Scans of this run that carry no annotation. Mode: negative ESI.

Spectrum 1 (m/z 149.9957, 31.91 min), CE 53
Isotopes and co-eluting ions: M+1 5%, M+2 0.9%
peaks = [(54.0255, 557), (68.0883, 582), (91.9929, 1000), (108.0219, 751)]

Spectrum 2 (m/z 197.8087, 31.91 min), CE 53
peaks = [(61.9884, 786), (66.0093, 308), (91.9917, 1000), (113.9668, 432), (162.8399, 647)]

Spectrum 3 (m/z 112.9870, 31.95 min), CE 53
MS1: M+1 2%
peaks = [(68.9959, 1000), (112.9873, 39)]

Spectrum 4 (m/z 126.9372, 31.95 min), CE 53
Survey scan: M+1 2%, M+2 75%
peaks = [(82.9465, 1000), (91.9904, 140), (95.9912, 101)]

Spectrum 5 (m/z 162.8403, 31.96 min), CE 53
peaks = [(61.9883, 1000), (84.9856, 30), (91.9924, 89), (151.8585, 29), (162.8403, 107)]

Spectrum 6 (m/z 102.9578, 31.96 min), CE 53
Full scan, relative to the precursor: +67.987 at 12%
peaks = [(51.8318, 287), (61.9882, 682), (64.4213, 288), (91.9900, 1000), (97.8491, 386)]

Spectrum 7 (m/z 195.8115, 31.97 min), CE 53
peaks = [(55.4597, 378), (55.5613, 419), (58.3112, 408), (61.9882, 1000), (72.4914, 471), (91.9895, 686), (160.8427, 792)]

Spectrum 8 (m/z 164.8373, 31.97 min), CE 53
peaks = [(61.9883, 1000), (68.0141, 400), (91.9918, 615), (140.9735, 397)]

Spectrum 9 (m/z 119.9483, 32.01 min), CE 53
peaks = [(60.4575, 11), (61.9884, 1000), (80.3031, 11), (91.9904, 22)]

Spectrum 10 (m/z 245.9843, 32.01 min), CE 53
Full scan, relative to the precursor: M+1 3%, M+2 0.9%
peaks = [(51.1954, 12), (53.2986, 11), (59.0066, 17), (61.9884, 1000), (79.3576, 13), (130.2490, 16), (238.3863, 17)]

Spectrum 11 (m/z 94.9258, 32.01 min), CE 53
peaks = [(70.9388, 284), (84.0379, 419), (91.9912, 685), (94.9259, 1000)]

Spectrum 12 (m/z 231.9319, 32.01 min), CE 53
peaks = [(52.0022, 47), (52.9523, 49), (61.9883, 1000), (91.9917, 110), (92.9030, 51), (99.9271, 115), (147.1152, 52), (213.2258, 58)]

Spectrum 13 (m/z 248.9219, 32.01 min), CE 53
peaks = [(61.9883, 651), (91.9906, 686), (95.9934, 302), (99.9268, 1000), (158.0785, 317)]

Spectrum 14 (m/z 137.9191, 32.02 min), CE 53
peaks = [(61.9884, 1000), (73.9611, 163), (75.0969, 187), (91.9933, 246), (136.0637, 177)]

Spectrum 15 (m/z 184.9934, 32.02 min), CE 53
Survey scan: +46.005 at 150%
peaks = [(68.9961, 1000), (75.9936, 266), (82.9383, 254), (91.9886, 308), (115.0866, 351)]

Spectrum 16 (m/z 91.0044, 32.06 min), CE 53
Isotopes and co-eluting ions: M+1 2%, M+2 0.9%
peaks = [(54.1352, 763), (63.9689, 877), (64.2627, 1000), (70.1105, 974), (74.1983, 973), (78.3138, 947), (84.5369, 956)]

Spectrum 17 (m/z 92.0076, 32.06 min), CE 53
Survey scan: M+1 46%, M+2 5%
peaks = [(54.4874, 840), (80.3528, 852), (80.4162, 956), (87.5257, 1000)]

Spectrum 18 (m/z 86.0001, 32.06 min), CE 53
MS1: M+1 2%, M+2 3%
peaks = [(76.8780, 71), (78.0522, 53), (86.0001, 1000)]

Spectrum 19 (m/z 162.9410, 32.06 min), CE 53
peaks = [(61.9884, 1000), (67.7193, 23), (69.8025, 23), (79.7537, 21), (88.2928, 25), (91.9918, 35), (159.4213, 27)]

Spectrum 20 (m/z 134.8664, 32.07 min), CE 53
peaks = [(53.9521, 55), (65.0147, 161), (66.0100, 89), (69.0811, 56), (92.0263, 392), (99.9267, 90), (116.9449, 70), (121.0556, 68), (122.0436, 79), (134.8668, 1000)]

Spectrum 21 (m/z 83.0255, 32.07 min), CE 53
peaks = [(67.4004, 109), (71.5543, 105), (79.6892, 117), (83.0255, 1000)]

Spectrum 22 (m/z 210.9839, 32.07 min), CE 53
peaks = [(53.4886, 703), (55.9256, 700), (59.5423, 756), (61.8381, 738), (66.5938, 828), (70.7238, 647), (93.8376, 803), (208.2096, 1000)]

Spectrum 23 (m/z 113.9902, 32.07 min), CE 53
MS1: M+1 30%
peaks = [(68.9959, 1000), (69.9994, 790), (71.8937, 446), (91.9894, 574)]

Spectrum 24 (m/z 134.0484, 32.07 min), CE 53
peaks = [(53.4081, 402), (74.5764, 455), (87.6772, 491), (90.0105, 565), (134.0485, 1000)]

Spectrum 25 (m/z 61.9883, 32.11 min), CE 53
peaks = [(61.9883, 1000)]

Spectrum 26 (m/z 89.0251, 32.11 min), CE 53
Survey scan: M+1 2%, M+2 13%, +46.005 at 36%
peaks = [(51.2817, 79), (57.5333, 86), (61.5440, 88), (65.4959, 94), (67.2029, 92), (70.8963, 93), (72.2251, 85), (89.0252, 1000)]

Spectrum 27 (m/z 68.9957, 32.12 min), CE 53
peaks = [(51.1927, 885), (55.3975, 937), (64.2939, 935), (66.9748, 1000)]

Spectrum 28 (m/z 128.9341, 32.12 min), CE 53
peaks = [(56.9094, 117), (80.0286, 117), (84.9437, 1000), (85.0448, 125), (91.9930, 131)]

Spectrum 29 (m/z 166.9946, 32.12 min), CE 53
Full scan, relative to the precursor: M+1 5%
peaks = [(51.5059, 221), (61.5862, 193), (64.0041, 320), (64.3640, 218), (68.9959, 1000), (69.4321, 194), (76.6289, 182), (111.9575, 240), (115.4793, 231), (116.5405, 224), (121.7182, 213), (137.2966, 257)]

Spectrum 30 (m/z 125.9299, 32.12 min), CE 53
peaks = [(52.9771, 280), (61.8947, 296), (65.9983, 359), (75.8878, 338), (102.0490, 355), (125.9303, 1000)]

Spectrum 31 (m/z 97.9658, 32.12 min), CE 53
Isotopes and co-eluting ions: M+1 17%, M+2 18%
peaks = [(61.9883, 1000), (79.9045, 530), (91.9917, 658)]

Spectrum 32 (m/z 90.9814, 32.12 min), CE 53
peaks = [(55.5306, 1000)]

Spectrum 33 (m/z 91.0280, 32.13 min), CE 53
peaks = [(56.5207, 785), (61.8464, 882), (70.8405, 1000), (82.2525, 979), (86.6977, 973)]

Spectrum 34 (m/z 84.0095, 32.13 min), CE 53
peaks = [(50.3211, 639), (52.1504, 655), (57.3754, 855), (59.8340, 667), (61.6991, 658), (62.0802, 1000)]

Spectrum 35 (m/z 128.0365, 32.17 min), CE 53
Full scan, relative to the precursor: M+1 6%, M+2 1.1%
peaks = [(51.0409, 98), (79.5256, 97), (91.4765, 123), (99.5738, 115), (128.0368, 1000)]

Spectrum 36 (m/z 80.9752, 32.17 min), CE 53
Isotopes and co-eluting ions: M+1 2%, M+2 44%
peaks = [(61.1732, 968), (68.0159, 879), (68.8775, 959), (73.8407, 1000)]

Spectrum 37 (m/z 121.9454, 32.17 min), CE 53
peaks = [(51.1925, 23), (61.9884, 1000), (72.5017, 26), (74.3414, 29), (75.1936, 25)]

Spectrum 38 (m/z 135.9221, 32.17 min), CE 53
peaks = [(55.3716, 38), (61.9884, 1000), (78.9102, 49), (80.6648, 46), (95.6925, 56), (133.4844, 55)]

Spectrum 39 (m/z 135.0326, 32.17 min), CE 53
peaks = [(65.0145, 367), (66.0096, 128), (92.0262, 1000), (99.0190, 183), (99.9265, 173), (135.0326, 603)]

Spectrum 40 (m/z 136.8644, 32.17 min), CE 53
peaks = [(79.9579, 177), (85.1165, 180), (91.9925, 310), (136.8643, 1000)]

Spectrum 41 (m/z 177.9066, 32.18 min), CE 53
peaks = [(52.6572, 211), (55.3520, 189), (57.5557, 192), (58.6021, 191), (61.9885, 1000), (72.8008, 208), (79.1537, 197), (91.9933, 375), (104.6981, 217), (120.7564, 252)]

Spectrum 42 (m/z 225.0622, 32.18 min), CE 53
peaks = [(50.5561, 831), (56.7203, 950), (84.0238, 901), (88.3194, 1000), (89.3353, 868), (172.7543, 861), (195.0634, 995)]

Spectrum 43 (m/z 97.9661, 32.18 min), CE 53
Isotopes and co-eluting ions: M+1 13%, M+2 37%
peaks = [(52.1983, 412), (52.9662, 451), (61.9884, 1000), (63.6523, 447), (76.8080, 446)]

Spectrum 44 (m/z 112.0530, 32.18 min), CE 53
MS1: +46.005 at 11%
peaks = [(71.1033, 366), (91.9911, 641), (100.8654, 434), (112.0533, 1000)]

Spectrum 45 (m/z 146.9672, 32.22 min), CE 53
peaks = [(61.9884, 1000)]

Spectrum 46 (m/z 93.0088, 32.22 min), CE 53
peaks = [(64.0066, 313), (65.0146, 1000), (65.9987, 307), (93.0103, 967)]

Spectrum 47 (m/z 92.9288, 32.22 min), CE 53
peaks = [(64.0069, 348), (65.0146, 1000), (65.9986, 499), (85.1179, 290), (92.9289, 927)]

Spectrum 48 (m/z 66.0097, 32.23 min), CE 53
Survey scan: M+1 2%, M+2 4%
peaks = [(59.6568, 14), (66.0098, 1000)]

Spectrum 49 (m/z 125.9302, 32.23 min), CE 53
peaks = [(65.9985, 1000), (66.9201, 633), (67.0392, 516), (72.9690, 629), (91.9935, 660), (125.9306, 955)]

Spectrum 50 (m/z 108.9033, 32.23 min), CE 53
peaks = [(53.3012, 718), (61.0963, 720), (62.2619, 678), (63.3952, 597), (63.7926, 659), (65.7634, 671), (66.0402, 678), (91.9900, 1000)]

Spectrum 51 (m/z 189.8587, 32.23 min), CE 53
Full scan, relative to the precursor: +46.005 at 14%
peaks = [(57.5441, 172), (59.7856, 186), (61.9883, 1000), (86.6124, 225), (96.4794, 219), (102.6867, 234), (114.6507, 184), (120.2986, 183), (121.5895, 181), (130.7434, 174)]

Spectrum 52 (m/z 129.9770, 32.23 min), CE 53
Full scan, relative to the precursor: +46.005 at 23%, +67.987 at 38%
peaks = [(60.0369, 139), (60.9182, 143), (61.9882, 1000), (77.0393, 164), (121.1138, 160)]

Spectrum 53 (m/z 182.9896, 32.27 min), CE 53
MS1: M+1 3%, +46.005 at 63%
peaks = [(68.9958, 1000), (112.9871, 258)]

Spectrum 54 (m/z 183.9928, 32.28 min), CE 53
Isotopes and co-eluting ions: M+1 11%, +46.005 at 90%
peaks = [(68.9959, 1000), (69.9992, 445), (91.9917, 35), (112.9870, 93), (113.0963, 32), (113.9903, 205), (123.8791, 33), (137.9072, 31)]

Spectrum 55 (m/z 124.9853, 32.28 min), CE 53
peaks = [(61.9884, 1000), (91.9924, 52), (96.9613, 96), (107.8764, 35)]

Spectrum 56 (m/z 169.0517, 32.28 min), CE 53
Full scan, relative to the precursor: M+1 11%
peaks = [(59.9620, 502), (65.0865, 518), (66.8881, 433), (83.0142, 953), (85.0300, 712), (91.9894, 757), (91.9943, 660), (169.0524, 1000)]

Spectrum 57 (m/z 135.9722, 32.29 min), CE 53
peaks = [(50.2992, 47), (53.8057, 49), (61.9883, 1000), (90.6536, 51), (91.9924, 55), (135.9724, 194)]

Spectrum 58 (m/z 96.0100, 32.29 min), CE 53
peaks = [(50.0034, 450), (68.0143, 1000), (69.0769, 120), (91.9924, 226), (96.0102, 393)]

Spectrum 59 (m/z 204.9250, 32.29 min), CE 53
peaks = [(59.1354, 78), (61.9883, 1000), (91.9916, 126)]

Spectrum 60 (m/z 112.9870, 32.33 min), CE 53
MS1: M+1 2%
peaks = [(68.9958, 1000), (112.9872, 50)]

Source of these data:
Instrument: Thermo Q Exactive Orbitrap
Run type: pooled QC
Sample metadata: chromatography: HILIC; Merck SeQuant ZIC-HILIC (150 x 2.1 mm, 5 µm); treatment group: Quality Control; material: Duodenum
Title: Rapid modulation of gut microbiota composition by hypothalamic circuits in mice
